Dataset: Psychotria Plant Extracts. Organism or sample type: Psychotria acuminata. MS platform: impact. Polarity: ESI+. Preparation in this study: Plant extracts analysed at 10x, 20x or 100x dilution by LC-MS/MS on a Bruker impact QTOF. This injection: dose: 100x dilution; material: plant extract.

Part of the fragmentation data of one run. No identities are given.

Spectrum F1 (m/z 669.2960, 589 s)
# Product m/z	Rel. Int.
345.1574	100
389.1834	38
281.1256	18
346.1654	16
390.1899	14
287.1610	13
315.1525	13
279.1150	12
359.1777	7
271.1253	6
320.1560	5
346.7325	5
353.9034	5
108.0817	5

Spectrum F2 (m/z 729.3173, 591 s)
# Product m/z	Rel. Int.
729.3270	100
221.1074	99
281.1284	74
449.2053	29
222.1118	25
249.1016	19
349.1546	19
282.1329	16
279.1150	13
347.1488	11
450.2078	9
350.1573	8
250.1083	8
251.1071	8

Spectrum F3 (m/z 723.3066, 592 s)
# Product m/z	Rel. Int.
373.1527	100
374.1553	15
301.0992	15
303.1173	13
302.1011	11
289.1070	11
279.1064	9
365.2103	9
612.8920	9
339.2282	9
281.1989	8
320.1491	8
281.0921	8
321.1684	8

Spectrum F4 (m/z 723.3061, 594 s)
# Product m/z	Rel. Int.
373.1508	100
374.1541	29
301.0972	22
279.1125	6
303.1056	6
341.1261	6
302.0962	5
375.1595	4
281.1252	4
391.1708	4
280.1221	4
213.9525	3
234.2769	3
305.1613	3

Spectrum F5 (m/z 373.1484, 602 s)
# Product m/z	Rel. Int.
279.1134	100
280.1229	34
264.0881	24
281.1346	11
262.0908	11
219.0883	10
221.1071	10
222.0812	9
301.0937	8
204.0767	8
277.0957	8
302.1030	8
265.0993	7
249.1472	7

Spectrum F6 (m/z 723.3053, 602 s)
# Product m/z	Rel. Int.
373.1517	100
301.0946	87
302.0983	34
279.1123	33
374.1547	18
341.1315	16
375.1437	16
289.0977	10
282.1245	9
281.1318	9
305.9029	9
215.0928	8
255.1168	8
220.9289	8

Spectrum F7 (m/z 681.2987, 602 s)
# Product m/z	Rel. Int.
281.1286	100
401.1871	72
681.3051	69
402.1872	29
649.2828	23
329.1301	22
369.1666	22
282.1360	15
327.1098	15
221.1026	14
315.1174	14
342.1323	13
330.1382	11
273.1047	11

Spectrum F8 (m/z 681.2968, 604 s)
# Product m/z	Rel. Int.
281.1309	100
401.1849	54
681.3049	46
649.2721	35
402.1865	22
329.1265	21
400.1719	18
315.1187	14
650.2787	14
126.1012	14
292.1234	13
170.0951	13
339.9252	12
651.2877	12

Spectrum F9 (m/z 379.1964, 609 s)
# Product m/z	Rel. Int.
170.0970	100
155.0715	29
168.0806	26
128.0614	23
154.0623	20
154.0868	19
222.1145	14
178.0845	13
153.0717	13
171.1016	11
143.0846	11
194.1217	10
150.0994	9
347.1699	9

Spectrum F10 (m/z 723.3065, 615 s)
# Product m/z	Rel. Int.
373.1523	100
281.1288	53
374.1553	35
303.1093	20
282.1321	18
321.1203	9
304.1136	8
283.1397	7
275.9045	6
359.1342	5
261.0063	5
333.3998	5
342.0389	5
348.0652	5

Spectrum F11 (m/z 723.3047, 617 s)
# Product m/z	Rel. Int.
373.1527	100
281.1277	53
303.1111	46
374.1580	18
304.1128	17
282.1306	12
375.1631	8
321.1208	7
275.1510	6
198.8352	6
151.8724	5
166.8530	5
270.8857	5
492.8412	5

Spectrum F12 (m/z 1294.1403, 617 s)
# Product m/z	Rel. Int.
373.1510	100
281.1260	28
374.1594	23
303.1070	21
304.1024	9
282.1444	8
321.1208	7
158.9657	7
226.9481	7
821.2382	7
1118.0896	6
265.9207	6
587.7023	6
654.6854	6

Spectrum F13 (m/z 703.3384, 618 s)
# Product m/z	Rel. Int.
144.0810	100
309.1600	25
364.1991	18
252.1133	15
365.2055	15
381.1891	13
363.1620	12
321.1627	12
701.3028	12
221.1270	12
332.1758	11
528.3969	11
144.0261	10
355.0880	9

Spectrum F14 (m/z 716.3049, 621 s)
# Product m/z	Rel. Int.
281.1281	100
435.1896	69
436.1877	48
716.2988	18
264.1112	14
271.9836	13
165.0579	11
367.1713	11
184.1062	11
221.1047	11
146.0930	11
248.0983	10
432.8109	10
596.7001	10

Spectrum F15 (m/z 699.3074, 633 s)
# Product m/z	Rel. Int.
419.1940	100
281.1283	77
420.1991	53
265.1349	20
282.1314	20
349.1537	19
267.1350	16
221.1073	16
216.0864	12
195.1173	12
250.8937	11
417.1869	11
421.2068	11
335.1317	11

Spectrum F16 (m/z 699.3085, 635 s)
# Product m/z	Rel. Int.
419.1959	100
281.1292	56
420.2019	29
349.1541	29
265.1336	27
221.1087	20
282.1328	16
351.1735	14
279.1203	7
421.2001	7
222.1145	6
317.1153	5
699.3118	5
252.1087	5

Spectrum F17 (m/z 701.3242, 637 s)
# Product m/z	Rel. Int.
351.1693	100
352.1726	37
281.1268	19
282.1159	18
419.1939	16
319.1404	10
144.0811	9
170.0982	9
224.1297	8
197.1071	8
176.0677	7
283.1230	7
222.0898	6
353.1837	6

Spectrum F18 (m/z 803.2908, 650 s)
# Product m/z	Rel. Int.
144.0815	100
249.1408	17
349.1582	16
143.0751	15
323.0775	13
350.1586	12
803.2927	11
322.1643	11
673.2418	8
133.0307	7
145.0820	7
321.1491	6
479.1571	6
511.1922	6

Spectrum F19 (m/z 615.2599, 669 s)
# Product m/z	Rel. Int.
615.2661	100
417.1774	61
222.1127	36
401.1809	29
481.1799	18
418.1789	16
402.1920	16
244.0923	15
513.1961	14
223.1135	13
154.0863	12
277.0892	12
583.2354	12
230.0772	12

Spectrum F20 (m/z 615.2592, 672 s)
# Product m/z	Rel. Int.
615.2668	100
154.0882	39
417.1835	36
418.1773	31
222.1107	27
401.1832	24
402.1833	22
481.2157	18
177.0592	17
244.0957	16
583.2438	14
545.2294	13
216.0657	11
556.0958	11

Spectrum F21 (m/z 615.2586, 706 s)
# Product m/z	Rel. Int.
615.2646	100
401.1826	88
513.1969	31
402.1891	17
403.1697	13
232.0899	12
222.1122	11
404.1713	11
482.1891	10
514.1957	10
417.1823	10
583.2386	9
402.1345	8
250.0893	8

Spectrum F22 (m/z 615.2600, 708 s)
# Product m/z	Rel. Int.
615.2681	100
401.1835	23
513.2004	21
402.1872	13
481.1688	12
403.1662	12
583.2406	9
584.2470	7
222.1179	6
514.2042	5
482.1743	4
392.1406	4
232.0983	4
404.1698	4

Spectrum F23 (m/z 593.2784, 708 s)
# Product m/z	Rel. Int.
222.1126	100
154.0874	71
352.1562	56
354.1675	40
529.2335	26
530.2388	24
353.1644	17
170.0955	16
223.1141	15
190.0859	13
139.0375	13
292.1346	12
208.0970	11
385.1859	10

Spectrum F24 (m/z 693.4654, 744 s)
# Product m/z	Rel. Int.
693.4738	100
184.8902	12
222.9299	10
507.8789	9
249.1309	9
287.8492	9
242.9186	9
441.2950	8
456.5516	8
226.9580	8
259.9424	8
162.0950	7
276.2345	7
421.1724	7

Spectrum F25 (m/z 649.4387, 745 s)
# Product m/z	Rel. Int.
649.4477	100
489.0742	8
252.1021	7
574.2213	7
158.9681	6
217.0701	6
247.1306	6
433.2791	6
477.3361	6
173.1035	6
222.9596	6
499.4147	6
309.1483	6
175.9511	5

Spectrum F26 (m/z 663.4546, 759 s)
# Product m/z	Rel. Int.
226.9574	100
541.8499	95
184.8715	83
339.2540	83
304.8767	81
379.2913	81
265.9683	78
264.9338	76
519.3318	76
547.1304	76
628.7811	76
376.3202	75
511.3842	75
310.9079	73

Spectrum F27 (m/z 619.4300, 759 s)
# Product m/z	Rel. Int.
619.4360	100
521.2021	9
413.2901	9
226.9555	8
446.2430	8
441.8728	8
270.9741	7
193.9541	7
610.6622	7
97.0853	7
200.9597	7
129.9838	6
366.8935	6
617.3426	6

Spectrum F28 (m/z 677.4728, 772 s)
# Product m/z	Rel. Int.
677.4825	100
423.8528	12
473.8819	12
606.4205	11
511.3214	11
525.1950	11
402.3181	10
558.8218	10
281.1891	9
158.9659	9
240.1537	9
280.8889	9
581.2576	9
148.1186	8

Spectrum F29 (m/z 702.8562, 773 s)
# Product m/z	Rel. Int.
226.9532	100
158.9639	42
659.2930	36
633.4542	22
660.2760	15
672.4655	11
362.9313	11
309.1244	10
531.3293	10
310.0980	9
542.9024	9
468.8435	9
661.2855	8
333.9849	8

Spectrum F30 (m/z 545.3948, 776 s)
# Product m/z	Rel. Int.
545.4003	100
345.2337	7
470.9834	7
510.8534	7
129.9952	6
149.0551	6
305.1445	6
470.1976	6
511.8320	6
228.9494	6
339.1505	6
128.9602	5
135.0078	5
481.4550	5

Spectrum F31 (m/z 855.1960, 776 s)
# Product m/z	Rel. Int.
855.2079	100
226.9547	18
158.9656	12
430.9133	11
853.5982	10
355.0755	9
852.0593	9
362.9277	9
662.6999	8
411.1849	7
851.5860	7
117.8506	7
644.0750	7
852.6140	7

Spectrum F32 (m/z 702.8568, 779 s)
# Product m/z	Rel. Int.
226.9495	100
158.9636	22
399.2073	12
294.9386	11
362.9193	11
200.9509	9
669.9634	9
517.3237	8
605.3807	8
587.4263	8
107.9679	8
459.2603	8
522.1879	8
227.9523	8

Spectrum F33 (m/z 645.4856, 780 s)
# Product m/z	Rel. Int.
645.4896	100
488.8057	11
222.1846	10
211.9920	10
164.9353	9
611.4240	9
329.2039	9
184.8897	9
449.7515	9
236.0930	9
316.0170	9
226.9442	8
152.0954	8
370.8456	8

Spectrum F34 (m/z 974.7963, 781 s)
# Product m/z	Rel. Int.
226.9522	100
430.9158	35
498.9019	28
362.9262	28
158.9652	22
770.8621	17
566.8793	16
634.9047	11
702.9130	11
265.9619	10
540.8127	10
347.8272	10
228.9450	10
226.9991	9

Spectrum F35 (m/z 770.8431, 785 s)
# Product m/z	Rel. Int.
226.9531	100
158.9627	44
200.9578	19
362.9292	17
430.9120	16
294.9383	14
197.0179	12
672.9402	12
176.1732	11
725.8292	11
228.9675	11
250.1785	10
566.8804	10
255.0786	10

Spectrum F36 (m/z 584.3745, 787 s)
# Product m/z	Rel. Int.
584.3798	100
226.9512	16
301.2137	10
159.9688	9
513.4345	9
242.9265	8
283.9829	8
313.1794	8
133.0807	7
243.9438	7
267.1675	7
503.3018	7
144.0772	7
172.0502	7

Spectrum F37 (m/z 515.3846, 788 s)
# Product m/z	Rel. Int.
515.3892	100
513.4143	54
422.4772	11
475.7990	11
398.3677	8
417.1230	8
513.5978	8
140.0775	8
153.8608	8
265.0993	7
391.2651	7
184.8933	7
405.0454	7
158.9584	7

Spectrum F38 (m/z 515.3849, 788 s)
# Product m/z	Rel. Int.
515.3906	100
513.4163	33
486.7764	6
496.7552	6
403.8727	6
494.1369	5
176.0651	5
513.3219	5
184.8880	5
367.3553	5
126.9723	4
185.1776	4
491.0536	4
177.0118	4

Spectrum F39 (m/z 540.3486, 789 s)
# Product m/z	Rel. Int.
200.9510	100
129.9896	72
282.2796	68
195.0979	54
257.2928	54
537.3992	53
166.0802	48
117.0871	45
464.1710	44
270.9710	43
289.9608	43
410.2816	43
500.2613	43
158.9674	41

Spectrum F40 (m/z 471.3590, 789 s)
# Product m/z	Rel. Int.
469.3888	100
172.1151	71
184.8825	29
451.6751	27
116.0552	27
158.9710	27
283.7013	27
200.9542	26
358.9883	24
251.9194	22
265.9815	22
360.8725	22
130.9934	21
386.1718	21

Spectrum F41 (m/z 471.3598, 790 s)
# Product m/z	Rel. Int.
471.3635	100
469.3814	24
174.1158	5
172.1120	5
129.9900	5
329.2076	4
401.1844	4
467.7789	4
429.2204	4
101.9854	4
367.2401	4
402.1657	4
469.3212	4
409.1447	4

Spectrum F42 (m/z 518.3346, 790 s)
# Product m/z	Rel. Int.
518.3381	100
515.3979	44
516.3907	27
345.1777	12
95.0583	11
226.9503	11
289.9059	10
450.3174	10
158.9681	9
435.2409	9
149.0646	9
281.0418	9
287.9775	9
385.1820	9

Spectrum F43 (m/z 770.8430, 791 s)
# Product m/z	Rel. Int.
226.9518	100
158.9628	32
430.9136	20
294.9403	17
362.9221	11
745.5208	11
150.0918	11
171.8385	11
518.8777	10
396.2326	9
168.9883	9
737.4834	9
148.0820	8
158.8602	8

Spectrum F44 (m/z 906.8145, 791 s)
# Product m/z	Rel. Int.
226.9520	100
362.9255	37
430.9138	29
158.9628	27
294.9368	21
129.9859	10
566.8896	9
316.9518	9
363.9413	9
218.9274	8
231.9371	8
874.1034	8
283.2650	7
604.1425	7

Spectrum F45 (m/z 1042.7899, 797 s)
# Product m/z	Rel. Int.
226.9516	100
362.9278	44
430.9162	36
566.9030	23
158.9637	19
498.9029	16
431.9127	12
371.1567	12
363.9278	12
573.8932	11
703.3405	11
294.9415	11
216.9180	10
296.9483	10

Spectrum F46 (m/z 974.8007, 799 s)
# Product m/z	Rel. Int.
226.9511	100
430.9174	47
362.9252	29
566.8806	19
158.9629	18
498.8997	17
401.9442	10
263.1261	10
470.7156	9
266.9625	9
330.0319	9
434.3120	8
537.9354	8
200.9428	8

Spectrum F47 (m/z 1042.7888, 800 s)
# Product m/z	Rel. Int.
226.9515	100
430.9142	42
362.9263	27
294.9427	17
498.8953	16
265.9583	13
702.8569	9
634.8843	9
97.9088	8
249.2540	8
372.1623	8
621.3923	8
420.8630	7
499.9098	7

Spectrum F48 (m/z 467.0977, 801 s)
# Product m/z	Rel. Int.
467.1017	100
226.9542	4
167.0537	4
172.1132	3
423.5087	3
178.0566	3
433.8145	3
225.0482	2
315.9150	2
465.3164	2
129.9866	2
376.0270	2
162.9453	2
254.0657	2

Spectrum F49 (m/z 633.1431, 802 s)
# Product m/z	Rel. Int.
226.9518	100
633.1523	70
158.9650	47
294.9414	12
227.0501	11
590.7364	10
611.0610	9
598.3945	9
430.1742	9
584.3442	9
239.9718	8
320.8585	8
453.0508	8
362.7880	8

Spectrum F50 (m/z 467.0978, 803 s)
# Product m/z	Rel. Int.
467.1018	100
158.9658	4
129.9852	3
128.9557	3
371.8701	3
167.0536	2
321.1649	2
287.2252	2
344.0232	2
325.7503	2
151.0322	2
192.7944	2
387.7414	2
226.9420	2

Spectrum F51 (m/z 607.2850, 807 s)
# Product m/z	Rel. Int.
607.2926	100
461.2347	54
460.2268	46
547.2726	35
459.2191	22
548.2773	19
505.2191	18
448.2263	17
462.2367	17
519.2468	17
575.2750	14
200.9500	14
431.1963	14
445.1971	13
